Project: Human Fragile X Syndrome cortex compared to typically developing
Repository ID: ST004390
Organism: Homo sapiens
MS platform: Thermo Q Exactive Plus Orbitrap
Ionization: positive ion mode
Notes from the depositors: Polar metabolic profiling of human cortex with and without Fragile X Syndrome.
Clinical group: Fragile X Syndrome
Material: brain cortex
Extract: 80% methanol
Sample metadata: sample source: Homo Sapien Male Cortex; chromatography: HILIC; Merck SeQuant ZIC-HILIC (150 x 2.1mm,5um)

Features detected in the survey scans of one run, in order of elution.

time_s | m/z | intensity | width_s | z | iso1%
382 | 286.237 | 5.2e4 | 19 | - | -
382 | 156.102 | 4.8e4 | 10 | - | -
383 | 478.196 | 2.3e5 | 36 | - | -
383 | 284.197 | 1.8e5 | 43 | - | -
383 | 500.178 | 1.4e5 | 35 | - | -
383 | 166.107 | 9.1e4 | 19 | - | -
383 | 156.150 | 5.6e4 | 10 | - | -
383 | 192.032 | 5.6e4 | 16 | - | -
383 | 339.264 | 5.2e4 | 16 | - | -
385 | 216.030 | 5.8e5 | 32 | - | -
385 | 188.111 | 3.0e5 | 29 | - | -
385 | 245.077 | 1.4e5 | 19 | - | -
385 | 209.056 | 9.2e4 | 19 | - | -
386 | 373.160 | 4.3e5 | 19 | 1 | 18
386 | 276.196 | 2.9e5 | 136 | - | -
386 | 194.085 | 2.8e5 | 128 | - | -
386 | 639.048 | 2.2e5 | 45 | - | -
386 | 171.090 | 2.1e5 | 22 | - | -
386 | 214.099 | 1.4e5 | 52 | - | -
386 | 224.113 | 9.9e4 | 35 | - | -
386 | 120.091 | 9.5e4 | 14 | - | -
386 | 120.066 | 9.1e4 | 39 | - | -
386 | 217.068 | 8.4e4 | 23 | - | -
386 | 105.074 | 7.6e4 | 38 | - | -
386 | 113.060 | 7.5e4 | 32 | - | -
386 | 117.103 | 6.0e4 | 19 | - | -
386 | 162.076 | 4.1e4 | 9 | - | -
388 | 227.114 | 5.8e5 | 42 | - | -
388 | 328.102 | 1.5e5 | 22 | - | -
388 | 212.084 | 1.2e5 | 52 | - | -
388 | 148.043 | 1.1e5 | 23 | - | -
388 | 126.103 | 1.0e5 | 39 | - | -
388 | 216.123 | 8.8e4 | 19 | - | -
388 | 261.200 | 7.4e4 | 13 | - | -
388 | 350.084 | 7.2e4 | 17 | - | -
388 | 286.958 | 6.4e4 | 22 | - | -
388 | 203.053 | 5.8e4 | 13 | - | -
389 | 109.076 | 3.5e5 | 20 | - | -
389 | 192.074 | 1.5e5 | 17 | - | -
389 | 72.079 | 1.2e5 | 16 | - | -
389 | 289.206 | 1.1e5 | 26 | - | -
389 | 274.140 | 9.4e4 | 32 | - | -
389 | 147.065 | 6.5e4 | 19 | - | -
389 | 243.095 | 6.4e4 | 13 | - | -
391 | 84.081 | 4.6e5 | 23 | - | -
391 | 156.042 | 4.3e5 | 6 | - | -
391 | 243.185 | 3.1e5 | 9 | - | -
391 | 638.549 | 3.1e5 | 30 | - | -
391 | 638.799 | 2.9e5 | 22 | - | -
391 | 294.100 | 2.2e5 | 29 | - | -
391 | 260.053 | 2.2e5 | 32 | - | -
391 | 183.186 | 2.1e5 | 10 | - | -
391 | 445.181 | 2.0e5 | 12 | - | -
391 | 137.107 | 1.7e5 | 23 | - | -
391 | 345.129 | 1.7e5 | 19 | - | -
391 | 158.082 | 1.5e5 | 6 | - | -
391 | 218.121 | 1.4e5 | 30 | - | -
391 | 283.032 | 1.3e5 | 16 | - | -
391 | 213.084 | 1.2e5 | 23 | - | -
391 | 302.207 | 9.0e4 | 35 | - | -
391 | 168.069 | 7.3e4 | 13 | - | -
391 | 316.082 | 7.1e4 | 22 | - | -
392 | 270.145 | 5.9e5 | 33 | 1 | 13
392 | 260.197 | 5.0e5 | 27 | - | -
392 | 126.055 | 2.7e5 | 42 | - | -
392 | 786.163 | 1.2e5 | 25 | - | -
392 | 73.078 | 8.6e4 | 17 | - | -
392 | 190.997 | 7.9e4 | 12 | - | -
392 | 203.103 | 7.9e4 | 33 | - | -
392 | 358.160 | 7.5e4 | 25 | - | -
392 | 278.080 | 6.9e4 | 10 | - | -
392 | 83.050 | 6.3e4 | 23 | - | -
392 | 97.992 | 6.1e4 | 30 | - | -
393 | 175.023 | 5.9e5 | 19 | - | -
393 | 257.074 | 4.3e5 | 17 | - | -
393 | 162.050 | 2.8e5 | 17 | - | -
393 | 273.048 | 1.7e5 | 17 | - | -
393 | 120.091 | 1.7e5 | 13 | - | -
393 | 174.039 | 1.3e5 | 32 | - | -
393 | 851.728 | 1.2e5 | 36 | - | -
393 | 81.045 | 1.1e5 | 109 | - | -
393 | 292.127 | 6.0e4 | 10 | - | -
393 | 384.187 | 5.8e4 | 29 | - | -
395 | 166.072 | 4.7e5 | 22 | - | -
395 | 479.089 | 1.5e5 | 16 | - | -
395 | 690.125 | 1.3e5 | 25 | - | -
395 | 289.175 | 8.0e4 | 33 | - | -
395 | 158.045 | 8.0e4 | 17 | - | -
395 | 251.054 | 7.3e4 | 7 | - | -
396 | 631.123 | 5.8e5 | 14 | 1 | 35
396 | 118.082 | 2.9e5 | 22 | - | -
396 | 221.113 | 1.8e5 | 32 | - | -
396 | 176.992 | 1.3e5 | 17 | - | -
396 | 371.240 | 6.9e4 | 13 | - | -
398 | 153.041 | 6.3e5 | 19 | - | -
398 | 197.005 | 2.5e5 | 16 | - | -
398 | 164.074 | 1.8e5 | 14 | - | -
398 | 327.056 | 1.6e5 | 9 | - | -
398 | 119.083 | 1.6e5 | 23 | - | -
398 | 488.394 | 9.3e4 | 16 | - | -
398 | 850.729 | 8.4e4 | 23 | - | -
398 | 142.086 | 7.8e4 | 58 | - | -
398 | 356.218 | 7.7e4 | 14 | - | -
398 | 222.108 | 7.7e4 | 12 | - | -
398 | 161.096 | 4.8e4 | 9 | - | -
399 | 257.124 | 4.5e5 | 27 | - | -
399 | 851.061 | 2.2e5 | 23 | 3 | 82
399 | 228.117 | 8.0e4 | 39 | - | -
399 | 133.101 | 7.4e4 | 25 | - | -
399 | 397.255 | 6.7e4 | 22 | - | -
399 | 254.653 | 6.6e4 | 22 | - | -
401 | 116.066 | 6.6e5 | 20 | - | -
401 | 215.139 | 2.5e5 | 33 | - | -
401 | 147.047 | 1.8e5 | 23 | - | -
401 | 856.534 | 1.7e5 | 12 | - | -
401 | 941.781 | 1.5e5 | 24 | - | -
401 | 639.299 | 1.3e5 | 16 | - | -
401 | 856.350 | 1.1e5 | 12 | - | -
401 | 212.978 | 6.7e4 | 10 | - | -
402 | 116.063 | 2.1e5 | 24 | - | -
402 | 581.263 | 6.1e4 | 10 | - | -
403 | 155.010 | 6.0e5 | 16 | - | -
403 | 198.974 | 2.1e5 | 20 | - | -
403 | 116.081 | 1.7e5 | 16 | - | -
403 | 340.197 | 1.5e5 | 12 | - | -
403 | 219.080 | 1.4e5 | 22 | - | -
405 | 176.128 | 5.8e5 | 20 | - | -
405 | 285.102 | 4.3e5 | 19 | - | -
405 | 247.129 | 3.3e5 | 32 | - | -
405 | 690.276 | 2.3e5 | 10 | - | -
405 | 270.168 | 1.8e5 | 32 | - | -
405 | 477.212 | 1.4e5 | 27 | - | -
405 | 638.300 | 1.3e5 | 42 | - | -
405 | 690.354 | 1.2e5 | 29 | - | -
405 | 271.143 | 1.0e5 | 43 | - | -
405 | 285.155 | 9.1e4 | 19 | - | -
406 | 146.092 | 5.3e5 | 17 | - | -
406 | 942.082 | 2.4e5 | 9 | - | -
406 | 261.144 | 2.0e5 | 49 | - | -
406 | 281.113 | 1.3e5 | 29 | - | -
406 | 245.149 | 1.2e5 | 25 | - | -
406 | 147.076 | 1.1e5 | 33 | - | -
406 | 79.042 | 7.4e4 | 17 | - | -
408 | 589.172 | 5.9e5 | 16 | 1 | 24
408 | 261.101 | 3.2e5 | 17 | - | -
408 | 75.100 | 2.4e5 | 131 | - | -
408 | 116.111 | 2.0e5 | 22 | - | -
408 | 160.034 | 1.8e5 | 20 | - | -
408 | 135.030 | 1.7e5 | 19 | - | -
408 | 211.105 | 1.5e5 | 17 | - | -
408 | 160.097 | 1.2e5 | 39 | - | -
408 | 341.181 | 1.2e5 | 39 | - | -
408 | 186.196 | 1.2e5 | 92 | - | -
408 | 188.092 | 8.2e4 | 30 | - | -
408 | 343.147 | 7.2e4 | 16 | - | -
409 | 189.123 | 6.4e5 | 22 | - | -
409 | 233.149 | 4.4e5 | 22 | - | -
409 | 172.133 | 2.3e5 | 19 | - | -
409 | 207.106 | 1.9e5 | 27 | - | -
409 | 747.714 | 1.9e5 | 7 | - | -
409 | 327.158 | 1.9e5 | 24 | - | -
409 | 293.135 | 1.3e5 | 23 | - | -
411 | 153.060 | 4.2e5 | 20 | - | -
411 | 219.097 | 2.6e5 | 52 | - | -
411 | 153.054 | 1.3e5 | 19 | - | -
411 | 157.097 | 9.5e4 | 48 | - | -
411 | 328.062 | 8.1e4 | 13 | - | -
411 | 220.071 | 7.8e4 | 17 | - | -
411 | 113.060 | 6.8e4 | 13 | - | -
412 | 290.159 | 3.2e5 | 27 | - | -
412 | 690.431 | 1.4e5 | 22 | - | -
412 | 170.082 | 1.1e5 | 39 | - | -
412 | 932.479 | 1.0e5 | 14 | - | -
412 | 89.060 | 7.3e4 | 68 | - | -
414 | 116.079 | 2.1e5 | 22 | - | -
414 | 319.113 | 2.1e5 | 32 | - | -
414 | 116.061 | 1.8e5 | 26 | - | -
414 | 517.168 | 1.4e5 | 22 | - | -
415 | 119.086 | 5.9e5 | 76 | - | -
415 | 116.076 | 5.7e5 | 13 | - | -
415 | 116.064 | 3.7e5 | 12 | - | -
415 | 116.031 | 1.8e5 | 14 | - | -
415 | 98.060 | 1.5e5 | 23 | - | -
415 | 300.155 | 8.8e4 | 62 | - | -
415 | 89.071 | 6.9e4 | 13 | - | -
416 | 219.134 | 1.7e5 | 16 | - | -
416 | 182.072 | 1.5e5 | 7 | - | -
416 | 234.650 | 1.2e5 | 26 | - | -
416 | 747.465 | 7.6e4 | 14 | - | -
418 | 118.123 | 5.3e5 | 23 | - | -
418 | 304.150 | 1.6e5 | 30 | - | -
418 | 196.118 | 1.5e5 | 13 | - | -
418 | 120.102 | 1.1e5 | 56 | - | -
418 | 256.069 | 6.2e4 | 10 | - | -
419 | 226.045 | 5.3e5 | 19 | - | -
419 | 273.108 | 2.1e5 | 23 | - | -
419 | 251.054 | 7.1e4 | 20 | - | -
421 | 204.063 | 2.6e5 | 16 | - | -
421 | 225.087 | 1.2e5 | 16 | - | -
421 | 133.061 | 1.2e5 | 16 | - | -
